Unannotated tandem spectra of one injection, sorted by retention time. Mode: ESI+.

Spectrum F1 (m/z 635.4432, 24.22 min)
226.952 = 4
228.113 = 2
228.149 = 2
243.136 = 4
359.221 = 1
377.284 = 1
430.285 = 7
431.288 = 3
563.349 = 1
577.364 = 1
579.381 = 14
580.385 = 5
581.387 = 1
605.397 = 12
606.400 = 5
607.403 = 1
620.420 = 1
635.444 = 100

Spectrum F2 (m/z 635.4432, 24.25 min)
90.976 = 1
226.952 = 3
228.112 = 2
228.149 = 3
243.136 = 6
244.139 = 1
377.284 = 1
430.285 = 10
431.288 = 3
577.364 = 1
579.381 = 19
580.384 = 8
581.388 = 1
605.396 = 15
606.399 = 6
607.402 = 1
620.420 = 1
635.444 = 100

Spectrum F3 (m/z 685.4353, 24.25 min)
74.097 = 1
685.436 = 100

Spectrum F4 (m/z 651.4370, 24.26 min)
523.281 = 2
649.445 = 1
651.438 = 100

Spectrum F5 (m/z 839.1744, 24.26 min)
73.047 = 1
90.977 = 2
175.124 = 4
176.127 = 1
226.952 = 3
362.926 = 2
430.914 = 2
839.175 = 100

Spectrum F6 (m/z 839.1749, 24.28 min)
73.047 = 1
90.977 = 2
173.079 = 2
175.123 = 18
176.127 = 3
176.142 = 2
178.160 = 3
226.952 = 2
355.070 = 1
362.926 = 1
430.914 = 2
839.175 = 100

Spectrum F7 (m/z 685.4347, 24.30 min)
685.435 = 100
685.794 = 1

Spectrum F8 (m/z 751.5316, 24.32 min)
85.029 = 1
88.112 = 3
95.086 = 2
495.292 = 5
496.294 = 2
497.307 = 3
685.434 = 61
686.438 = 22
687.441 = 3
751.532 = 100

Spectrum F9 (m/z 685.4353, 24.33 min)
685.435 = 100
685.798 = 1

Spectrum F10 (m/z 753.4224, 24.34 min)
88.112 = 3
94.065 = 9
495.294 = 3
685.436 = 100
686.439 = 47
687.441 = 13
751.533 = 75

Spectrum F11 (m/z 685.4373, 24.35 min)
685.435 = 100
685.797 = 1

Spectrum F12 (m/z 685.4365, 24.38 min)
685.436 = 100
685.805 = 1

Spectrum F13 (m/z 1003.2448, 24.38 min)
73.047 = 2
207.033 = 1
266.999 = 1
281.052 = 1
341.266 = 2
355.070 = 2
356.073 = 1
357.068 = 2
371.102 = 1
1003.244 = 100

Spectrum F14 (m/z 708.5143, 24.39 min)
251.047 = 16
327.078 = 100
328.080 = 18
383.140 = 22
384.144 = 5
439.204 = 7
495.266 = 11
551.327 = 31
552.331 = 13
575.464 = 7
607.391 = 63
608.394 = 26
663.453 = 69
664.456 = 30
665.460 = 8

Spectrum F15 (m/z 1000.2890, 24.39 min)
73.047 = 85
207.033 = 34
223.064 = 14
225.043 = 20
265.021 = 18
266.999 = 32
267.999 = 14
281.051 = 57
282.050 = 16
299.062 = 23
341.019 = 17
355.071 = 100
356.072 = 30
357.068 = 26
371.102 = 49
372.103 = 22
429.089 = 38
430.090 = 25

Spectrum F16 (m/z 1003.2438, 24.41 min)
73.047 = 2
281.053 = 1
341.267 = 1
355.071 = 2
356.071 = 2
357.068 = 2
1003.245 = 100

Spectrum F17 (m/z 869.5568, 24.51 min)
433.237 = 9
444.230 = 12
445.201 = 9
445.238 = 15
459.218 = 22
459.254 = 14
460.225 = 18
461.232 = 13
472.225 = 8
473.233 = 18
474.239 = 15
487.249 = 56
488.252 = 23
531.239 = 14
533.254 = 15
591.260 = 18
593.274 = 13
869.557 = 100

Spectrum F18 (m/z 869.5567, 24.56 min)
429.208 = 5
430.215 = 5
444.230 = 9
445.237 = 12
459.218 = 10
459.254 = 11
460.224 = 6
472.226 = 6
473.233 = 15
474.239 = 11
487.249 = 46
488.253 = 19
489.229 = 5
531.239 = 11
532.243 = 8
591.260 = 19
592.264 = 7
869.557 = 100

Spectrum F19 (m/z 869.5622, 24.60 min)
444.231 = 10
445.237 = 14
446.243 = 6
459.217 = 13
459.253 = 13
460.222 = 7
472.225 = 10
473.233 = 18
474.240 = 14
475.245 = 6
487.249 = 57
488.253 = 20
503.244 = 6
531.240 = 14
532.245 = 8
591.259 = 18
592.262 = 7
869.557 = 100

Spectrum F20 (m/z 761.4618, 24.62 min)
419.221 = 6
431.186 = 10
431.220 = 5
432.191 = 7
432.229 = 5
433.237 = 14
434.243 = 6
445.203 = 20
445.238 = 7
446.208 = 11
447.217 = 11
459.217 = 12
460.224 = 16
461.232 = 16
462.235 = 8
505.222 = 6
533.254 = 6
761.463 = 100

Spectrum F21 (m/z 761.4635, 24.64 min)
417.207 = 5
419.222 = 5
431.186 = 12
431.220 = 4
432.192 = 8
433.238 = 16
434.241 = 5
445.202 = 16
445.238 = 4
446.208 = 13
447.216 = 10
459.217 = 10
460.224 = 14
461.232 = 16
473.235 = 4
474.239 = 5
505.225 = 6
761.464 = 100

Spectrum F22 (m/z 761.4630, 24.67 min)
417.207 = 6
419.222 = 4
431.186 = 10
432.191 = 7
432.229 = 4
433.238 = 12
434.243 = 4
445.202 = 17
445.239 = 3
446.208 = 10
447.216 = 9
459.217 = 7
460.225 = 14
461.232 = 14
473.233 = 4
505.223 = 6
533.255 = 4
761.463 = 100

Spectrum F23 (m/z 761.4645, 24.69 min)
417.208 = 5
418.214 = 4
419.223 = 5
431.187 = 14
431.224 = 5
432.193 = 7
433.239 = 15
434.244 = 6
445.203 = 19
445.238 = 4
446.209 = 13
447.217 = 11
459.218 = 9
460.226 = 16
461.233 = 14
473.234 = 4
505.224 = 7
761.464 = 100

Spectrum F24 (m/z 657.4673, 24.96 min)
90.977 = 10
589.481 = 100
590.484 = 41
591.487 = 9

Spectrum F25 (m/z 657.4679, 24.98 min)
90.977 = 10
589.480 = 100
590.484 = 37
591.486 = 7

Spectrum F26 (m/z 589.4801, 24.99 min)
587.542 = 5
589.480 = 100

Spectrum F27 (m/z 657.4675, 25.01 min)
90.977 = 11
589.480 = 100
590.483 = 39
591.486 = 6

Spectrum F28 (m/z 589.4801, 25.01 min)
587.544 = 3
589.480 = 100

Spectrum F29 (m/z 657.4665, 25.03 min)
90.977 = 10
589.481 = 100
590.484 = 38
591.486 = 7

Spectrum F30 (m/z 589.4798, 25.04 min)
587.547 = 6
589.481 = 100

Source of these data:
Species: Pseudo-nitzschia multistriata
Acquired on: Bruker Daltonics maXis series
Material: cell pellet endo-metabolites
Medium: artificial sea water
Study: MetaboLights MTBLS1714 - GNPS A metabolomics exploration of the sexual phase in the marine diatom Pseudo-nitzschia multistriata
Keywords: GNPS Metabolomics MetaboLights
MassIVE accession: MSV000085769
